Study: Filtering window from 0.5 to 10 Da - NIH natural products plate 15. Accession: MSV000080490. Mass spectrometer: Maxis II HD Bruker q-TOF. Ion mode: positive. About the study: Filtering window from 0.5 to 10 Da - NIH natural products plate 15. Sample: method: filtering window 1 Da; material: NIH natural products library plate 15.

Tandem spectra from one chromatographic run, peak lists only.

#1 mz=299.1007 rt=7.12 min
210.0686 = 1
238.0641 = 5
266.0590 = 14
267.0638 = 1
284.0700 = 26
285.0728 = 1
299.0963 = 100

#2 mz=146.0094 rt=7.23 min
86.0353 = 12
91.0573 = 7
106.9985 = 12
116.0043 = 100
119.0944 = 11
122.0191 = 9
123.9925 = 28
124.9890 = 17
125.0103 = 38
146.0108 = 10

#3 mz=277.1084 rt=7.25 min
112.0914 = 53
134.9741 = 47
155.1103 = 41
164.0466 = 43
168.1353 = 50
170.0845 = 55
175.0932 = 48
221.0497 = 100
231.1053 = 61
245.1064 = 56

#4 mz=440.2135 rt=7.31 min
312.0873 = 23
368.1497 = 100
369.1566 = 3
422.2081 = 2
440.2080 = 24

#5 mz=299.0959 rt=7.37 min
170.1597 = 6
221.9625 = 9
229.0529 = 84
229.0820 = 6
238.0582 = 11
245.1567 = 12
263.1650 = 7
266.0615 = 53
281.1667 = 9
284.0659 = 100

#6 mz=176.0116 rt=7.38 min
97.9965 = 4
101.0105 = 3
107.0007 = 10
116.0049 = 87
125.0109 = 32
133.1099 = 3
137.0001 = 24
146.0077 = 100
148.0911 = 4
161.0560 = 3

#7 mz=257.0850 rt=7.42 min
134.9543 = 4
178.9469 = 14
179.9666 = 3
193.0646 = 4
196.9578 = 8
211.0816 = 3
215.9868 = 3
239.0707 = 100
240.0767 = 5
257.0810 = 24

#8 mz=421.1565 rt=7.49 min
59.0501 = 4
153.0551 = 3
165.0553 = 7
167.0340 = 10
193.0503 = 6
225.0767 = 48
243.0875 = 100
303.0873 = 6
331.0814 = 9
389.1236 = 70

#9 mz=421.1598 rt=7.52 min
153.0547 = 3
165.0553 = 6
167.0343 = 11
193.0509 = 6
225.0774 = 65
243.0880 = 100
303.0863 = 5
331.0815 = 8
389.1248 = 100
390.1268 = 3

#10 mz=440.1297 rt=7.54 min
86.0999 = 2
138.0655 = 2
165.0207 = 2
289.1170 = 2
293.1635 = 2
301.0694 = 36
305.1589 = 2
368.1562 = 2
423.1831 = 3
440.1235 = 100

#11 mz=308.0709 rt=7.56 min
97.0679 = 4
101.0025 = 4
152.9430 = 6
230.9639 = 28
240.0537 = 4
248.9748 = 21
249.0434 = 4
269.0641 = 16
278.0652 = 100
279.0658 = 4

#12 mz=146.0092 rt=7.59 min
72.0836 = 8
87.0209 = 8
105.9810 = 8
116.0068 = 100
116.9542 = 9
116.9972 = 7
122.9948 = 12
123.9936 = 8
124.9890 = 21
146.0054 = 19

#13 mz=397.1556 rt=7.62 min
101.0609 = 44
113.0615 = 22
165.0546 = 100
177.0549 = 25
197.0812 = 12
205.0866 = 16
233.0828 = 13
265.1068 = 19
333.0941 = 7
365.1241 = 51

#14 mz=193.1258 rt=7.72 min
67.8964 = 2
93.0293 = 2
119.0849 = 5
123.0444 = 59
133.0687 = 6
137.0571 = 3
144.0454 = 3
147.1203 = 6
175.1118 = 39
193.1223 = 100

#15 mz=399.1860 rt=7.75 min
227.1055 = 11
255.1041 = 25
265.0872 = 8
269.1536 = 45
279.1384 = 5
283.0967 = 42
283.1276 = 8
297.1489 = 100
325.1436 = 30
339.1605 = 5

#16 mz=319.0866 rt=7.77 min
162.9739 = 18
180.9841 = 12
213.0548 = 12
215.0708 = 44
240.9877 = 7
243.0654 = 9
259.0606 = 89
287.0558 = 100
291.1005 = 10
319.0836 = 11

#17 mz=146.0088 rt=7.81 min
79.0228 = 11
83.0470 = 11
97.9946 = 14
116.0071 = 100
118.9404 = 11
122.9915 = 13
123.0533 = 10
123.9919 = 34
124.9948 = 14
146.0060 = 25

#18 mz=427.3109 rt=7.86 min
135.0794 = 5
167.1059 = 4
177.1666 = 5
195.1015 = 100
199.0985 = 4
213.1173 = 7
237.1458 = 6
251.1994 = 4
391.2722 = 6
409.2919 = 15

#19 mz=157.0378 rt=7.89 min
79.0217 = 100
106.9984 = 4
116.0053 = 13
125.0103 = 4
137.0027 = 3
146.0061 = 12

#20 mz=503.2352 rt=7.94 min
211.1126 = 9
239.1074 = 28
253.1573 = 4
281.1544 = 100
282.1584 = 4
291.1390 = 5
309.1492 = 9
323.1643 = 18
341.1753 = 62
383.1855 = 7

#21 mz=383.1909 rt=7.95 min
211.1134 = 8
238.0988 = 3
239.1074 = 32
281.1535 = 100
282.1576 = 4
299.1648 = 3
309.1481 = 4
323.1642 = 12
341.1753 = 59
383.1856 = 19

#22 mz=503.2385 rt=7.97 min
211.1127 = 6
239.1076 = 19
253.1589 = 5
263.1444 = 4
281.1552 = 100
291.1387 = 5
309.1489 = 8
323.1654 = 24
341.1760 = 73
383.1850 = 10

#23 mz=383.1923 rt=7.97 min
211.1131 = 7
239.1068 = 29
253.1216 = 2
281.1547 = 100
281.2031 = 2
282.1571 = 3
291.1380 = 2
309.1458 = 2
323.1648 = 14
341.1751 = 60

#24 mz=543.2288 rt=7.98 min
239.1045 = 2
253.1559 = 1
281.1541 = 6
341.1748 = 2
345.1456 = 1
363.1550 = 17
405.1652 = 1
423.1775 = 19
483.1984 = 20
543.2211 = 100

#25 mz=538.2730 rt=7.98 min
211.1121 = 4
239.1069 = 11
253.1600 = 9
281.1547 = 100
282.1581 = 4
291.1387 = 6
309.1477 = 13
323.1643 = 50
341.1757 = 89
383.1851 = 22

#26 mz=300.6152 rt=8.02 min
98.9761 = 19
158.9941 = 17
162.9723 = 17
177.0092 = 28
180.1106 = 15
229.0812 = 100
238.0880 = 94
280.0980 = 29
281.1516 = 45
291.1392 = 20

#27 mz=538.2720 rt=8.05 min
209.0996 = 11
239.1076 = 11
263.1374 = 12
264.1447 = 11
281.1560 = 100
291.1429 = 11
323.1613 = 72
341.1739 = 73
355.1961 = 13
383.1880 = 24

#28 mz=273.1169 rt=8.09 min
140.0392 = 1
153.0610 = 2
157.1096 = 1
189.0586 = 2
205.0349 = 1
217.0499 = 43
220.1229 = 1
231.0667 = 32
232.1232 = 1
273.1128 = 100

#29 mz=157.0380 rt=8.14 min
79.0220 = 100
106.9986 = 6
116.0050 = 16
125.0112 = 7
136.9995 = 2
146.0073 = 16

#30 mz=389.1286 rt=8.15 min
172.9532 = 10
193.0496 = 46
211.0583 = 75
217.0089 = 7
250.9777 = 9
289.0730 = 6
313.1613 = 6
329.1047 = 10
353.1751 = 10
357.0972 = 100
